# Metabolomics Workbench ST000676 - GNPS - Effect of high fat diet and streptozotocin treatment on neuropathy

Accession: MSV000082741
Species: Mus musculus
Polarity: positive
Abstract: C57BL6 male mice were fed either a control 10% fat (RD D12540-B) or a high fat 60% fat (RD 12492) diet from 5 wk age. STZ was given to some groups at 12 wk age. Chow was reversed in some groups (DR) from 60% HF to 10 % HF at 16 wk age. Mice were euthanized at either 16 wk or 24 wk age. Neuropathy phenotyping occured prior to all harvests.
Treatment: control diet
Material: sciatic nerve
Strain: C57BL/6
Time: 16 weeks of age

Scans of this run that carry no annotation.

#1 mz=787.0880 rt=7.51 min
++++ [>70%]: 184.0733
+++ [30-70%]: 768.6298
++ [10-30%]: 606.5822 769.6356
+ [<10%]: 588.5712 264.2682 185.0764

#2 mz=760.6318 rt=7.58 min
++++ [>70%]: 184.0733
+++ [30-70%]: 563.5388 598.6045 581.5509
++ [10-30%]: 580.5920 313.2736 597.6009 339.2886
+ [<10%]: 579.5864 596.5979 605.5513 758.1663

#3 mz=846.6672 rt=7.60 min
++++ [>70%]: 788.6168 661.6125
++ [10-30%]: 184.0735

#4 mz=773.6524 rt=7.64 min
++++ [>70%]: 773.6445
+++ [30-70%]: 632.5684
++ [10-30%]: 184.0733
+ [<10%]: 755.6467 631.5666

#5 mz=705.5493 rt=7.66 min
++++ [>70%]: 705.5576
++ [10-30%]: 313.2731 314.2763 392.2925 564.5412 393.2960
+ [<10%]: 436.2822 307.2974 563.5257 295.3220 184.0702 437.2927 687.5394

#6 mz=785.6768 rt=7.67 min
++++ [>70%]: 623.6144
+++ [30-70%]: 605.6022 184.0722
++ [10-30%]: 622.6119
+ [<10%]: 604.6019 767.6559

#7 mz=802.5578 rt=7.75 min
++++ [>70%]: 784.6573
+++ [30-70%]: 184.0730
++ [10-30%]: 622.6027 604.5920 621.5972
+ [<10%]: 603.5906 265.2705 264.2695 783.6495 620.5980

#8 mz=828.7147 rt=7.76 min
++++ [>70%]: 810.6733
++ [10-30%]: 648.6213 630.6074
+ [<10%]: 647.6166 629.6048 264.2680 666.6296 265.2713 184.0732

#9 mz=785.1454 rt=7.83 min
++++ [>70%]: 766.6539
+++ [30-70%]: 604.6009 264.2679 767.6589
++ [10-30%]: 586.5898
+ [<10%]: 605.6047 622.6134

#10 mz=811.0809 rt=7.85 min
++++ [>70%]: 792.6694
+++ [30-70%]: 630.6174 264.2687
++ [10-30%]: 612.6071 793.6714
+ [<10%]: 648.6274 282.2789

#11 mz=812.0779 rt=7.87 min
++++ [>70%]: 793.6731
+++ [30-70%]: 631.6212
++ [10-30%]: 264.2686 613.6105 265.2720 630.6183
+ [<10%]: 649.6323 794.6757

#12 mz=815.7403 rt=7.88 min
++++ [>70%]: 184.0729
+++ [30-70%]: 185.0759
++ [10-30%]: 186.0775 797.6801
+ [<10%]: 813.0884

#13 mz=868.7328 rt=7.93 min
++++ [>70%]: 868.7314
++ [10-30%]: 792.6697 630.6170
+ [<10%]: 810.6812 612.6038 264.2680 59.0631 648.6273

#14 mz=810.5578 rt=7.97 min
++++ [>70%]: 792.6683
+++ [30-70%]: 630.6169
++ [10-30%]: 612.6070 264.2681
+ [<10%]: 648.6270

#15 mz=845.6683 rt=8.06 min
++++ [>70%]: 845.6716
++ [10-30%]: 828.6881 666.6368
+ [<10%]: 184.0732 648.6258 660.6048 185.0762 186.0768 787.6534 625.6254

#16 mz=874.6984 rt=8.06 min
++++ [>70%]: 816.6471
+++ [30-70%]: 689.6428
+ [<10%]: 184.0729

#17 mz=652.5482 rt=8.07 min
++++ [>70%]: 634.6360 652.5437
++ [10-30%]: 547.4712 355.2823 379.2843 407.3114
+ [<10%]: 575.5050 381.2962 616.6339 284.2980 285.2967

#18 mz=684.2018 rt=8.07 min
++++ [>70%]: 684.2015
++ [10-30%]: 429.0872 341.0170
+ [<10%]: 355.0689 221.0843 281.0515 400.9865 207.0319 266.9975 295.1014 445.1176

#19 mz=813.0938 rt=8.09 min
++++ [>70%]: 650.6428 632.6317
+ [<10%]: 651.6486 284.2942 794.6803 614.6207 633.6365

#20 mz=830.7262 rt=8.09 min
++++ [>70%]: 668.6451 813.6996
+++ [30-70%]: 651.6466 650.6354
++ [10-30%]: 633.6360 667.6395 649.6290 812.6860 632.6294 666.6393
+ [<10%]: 184.0734 648.6289

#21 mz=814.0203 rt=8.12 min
++++ [>70%]: 651.6467 184.0729
+++ [30-70%]: 633.6367
++ [10-30%]: 650.6436 632.6328 795.6774

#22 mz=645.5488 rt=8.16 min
++++ [>70%]: 645.5443
++ [10-30%]: 341.3025 264.2656
+ [<10%]: 287.2361 361.2819 265.2657 269.2292 278.2796 627.6039 259.2367 627.5298 252.2757 627.5524 245.2193 362.2802 627.6385 203.1808 279.2894 643.4559 283.2772 627.6484 388.2901

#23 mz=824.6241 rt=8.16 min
++++ [>70%]: 806.6860
+++ [30-70%]: 644.6328
++ [10-30%]: 264.2686 626.6202
+ [<10%]: 683.5955 662.6418

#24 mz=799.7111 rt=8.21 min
++++ [>70%]: 781.6764
+++ [30-70%]: 619.6214
++ [10-30%]: 264.2688
+ [<10%]: 601.6116 265.2712 618.6240 637.6319

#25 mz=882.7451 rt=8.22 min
++++ [>70%]: 882.7397
++ [10-30%]: 806.6887
+ [<10%]: 824.6911 685.6111 868.6568 644.6263 626.6187 644.6511 703.6168 824.6439 822.6935 823.5547 421.3592 184.0779 59.0633 824.6036 339.2857 794.7119 868.7107 628.6085 262.2575 823.5104

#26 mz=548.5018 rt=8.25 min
++++ [>70%]: 548.5092 475.4105 419.3502
+++ [30-70%]: 149.0585
++ [10-30%]: 167.0724 107.0535 419.3708
+ [<10%]: 419.3820 531.4612 205.1279 107.0455 163.1048 531.4882

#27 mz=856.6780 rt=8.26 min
++++ [>70%]: 856.6872
+++ [30-70%]: 838.6995
++ [10-30%]: 676.6519 659.6016
+ [<10%]: 658.6458 184.0732 677.6063 796.5472 675.6478 423.3861 395.3504 311.2609 694.6648 339.2891 657.6334 646.6368

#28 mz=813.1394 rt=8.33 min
++++ [>70%]: 794.6848
+++ [30-70%]: 632.6321 264.2679
++ [10-30%]: 795.6887 614.6222
+ [<10%]: 650.6434 633.6361 282.2789

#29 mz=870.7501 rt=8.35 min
++++ [>70%]: 870.7424
+++ [30-70%]: 794.6859
++ [10-30%]: 632.6328
+ [<10%]: 812.6956 184.0729 614.6209 59.0629 264.2681 650.6435

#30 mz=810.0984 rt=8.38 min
++++ [>70%]: 421.3691 792.6789
+++ [30-70%]: 390.2794 419.3491 669.5861
++ [10-30%]: 264.2662 750.5649 392.2889 648.6394 448.3696 669.6314 630.5981 630.6251 792.6512 632.6195 669.6133 792.6010 782.5640 629.6147
+ [<10%]: 792.6364 392.2741 390.3059
